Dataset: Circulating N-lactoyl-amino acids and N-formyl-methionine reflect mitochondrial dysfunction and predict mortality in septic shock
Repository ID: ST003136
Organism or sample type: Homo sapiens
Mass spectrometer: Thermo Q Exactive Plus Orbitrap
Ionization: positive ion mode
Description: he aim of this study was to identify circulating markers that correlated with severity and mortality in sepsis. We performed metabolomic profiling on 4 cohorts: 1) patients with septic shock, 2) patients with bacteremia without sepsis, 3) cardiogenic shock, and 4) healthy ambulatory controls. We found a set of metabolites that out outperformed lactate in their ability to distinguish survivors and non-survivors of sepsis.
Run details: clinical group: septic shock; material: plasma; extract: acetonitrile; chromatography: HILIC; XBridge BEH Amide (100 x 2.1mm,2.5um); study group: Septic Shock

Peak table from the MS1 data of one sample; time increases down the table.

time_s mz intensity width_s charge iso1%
291 122.081 8.3e5 12 1 4
291 169.058 5.5e5 5 - -
291 250.126 4.3e5 8 1 17
291 201.984 4.2e5 8 - -
291 196.023 4.0e5 9 - -
291 147.076 2.9e5 6 - -
291 162.050 2.2e5 7 - -
291 136.043 2.2e5 9 - -
291 90.091 1.7e5 15 - -
291 206.150 1.5e5 6 - -
291 191.103 1.3e5 7 - -
291 307.095 1.2e5 6 - -
291 645.348 9.0e4 14 - -
291 287.100 8.8e4 13 - -
291 138.047 8.3e4 6 - -
291 205.057 7.7e4 7 - -
291 221.075 7.6e4 12 - -
291 212.114 6.7e4 5 - -
291 174.087 5.8e4 6 - -
293 315.105 7.6e5 6 1 15
293 120.090 6.7e5 7 - -
293 137.071 6.3e5 9 - -
293 80.049 5.9e5 88 - -
293 129.066 5.3e5 7 - -
293 119.083 5.0e5 8 - -
293 74.024 3.1e5 7 - -
293 118.129 2.7e5 7 - -
293 118.079 2.5e5 6 - -
293 157.097 2.5e5 6 - -
293 119.092 2.1e5 6 - -
293 294.116 2.0e5 8 - -
293 295.000 1.8e5 9 - -
293 222.079 1.4e5 6 - -
293 73.078 1.4e5 6 - -
293 265.118 1.2e5 11 - -
293 150.000 1.1e5 13 - -
293 115.061 1.1e5 8 - -
293 260.053 9.9e4 13 - -
293 187.108 9.3e4 17 - -
293 263.142 8.9e4 5 - -
293 172.097 8.6e4 8 - -
293 337.142 7.9e4 13 - -
293 452.108 6.9e4 6 - -
293 96.081 6.5e4 11 - -
293 783.571 6.0e4 8 - -
293 113.060 5.9e4 11 - -
293 133.097 5.8e4 11 - -
294 158.067 1.2e6 9 1 5
294 243.101 1.1e6 6 1 6
294 118.082 7.8e5 6 1 8
294 398.033 7.7e5 6 - -
294 196.072 7.3e5 6 - -
294 523.047 7.0e5 6 1 14
294 158.081 5.3e5 6 - -
294 228.098 5.0e5 6 - -
294 493.130 3.8e5 6 - -
294 140.071 3.2e5 6 - -
294 545.029 2.3e5 6 - -
294 118.044 2.2e5 5 - -
294 125.071 2.0e5 13 - -
294 159.113 1.8e5 11 - -
294 208.064 1.5e5 5 - -
294 121.040 1.4e5 6 - -
294 137.027 1.4e5 5 - -
294 98.035 1.3e5 11 - -
294 760.583 1.2e5 8 - -
294 217.118 1.1e5 5 - -
294 567.011 1.1e5 6 - -
294 247.104 1.1e5 7 - -
294 786.599 1.0e5 7 1 46
294 400.028 8.9e4 5 - -
294 501.065 8.5e4 5 - -
294 310.149 8.4e4 6 - -
294 444.311 8.2e4 6 - -
294 134.081 7.1e4 7 - -
294 157.061 6.7e4 11 - -
294 347.110 6.7e4 6 - -
294 146.060 5.9e4 17 - -
294 588.993 5.9e4 6 - -
295 218.150 1.2e6 6 - -
295 262.165 1.1e6 6 1 9
295 104.082 5.6e5 7 - -
295 251.036 5.5e5 6 - -
295 130.050 5.0e5 6 - -
295 773.076 4.1e5 5 - -
295 420.015 4.1e5 7 - -
295 108.011 4.0e5 7 - -
295 273.018 3.3e5 6 - -
295 167.048 3.3e5 7 - -
295 418.126 3.1e5 6 1 19
295 127.021 2.2e5 7 - -
295 188.128 2.0e5 7 - -
295 795.058 2.0e5 5 - -
295 479.115 1.9e5 7 - -
295 120.102 1.8e5 6 - -
295 85.028 1.6e5 5 - -
295 198.073 1.5e5 9 - -
295 648.062 1.4e5 5 - -
295 192.102 1.3e5 5 - -
295 176.092 1.1e5 8 - -
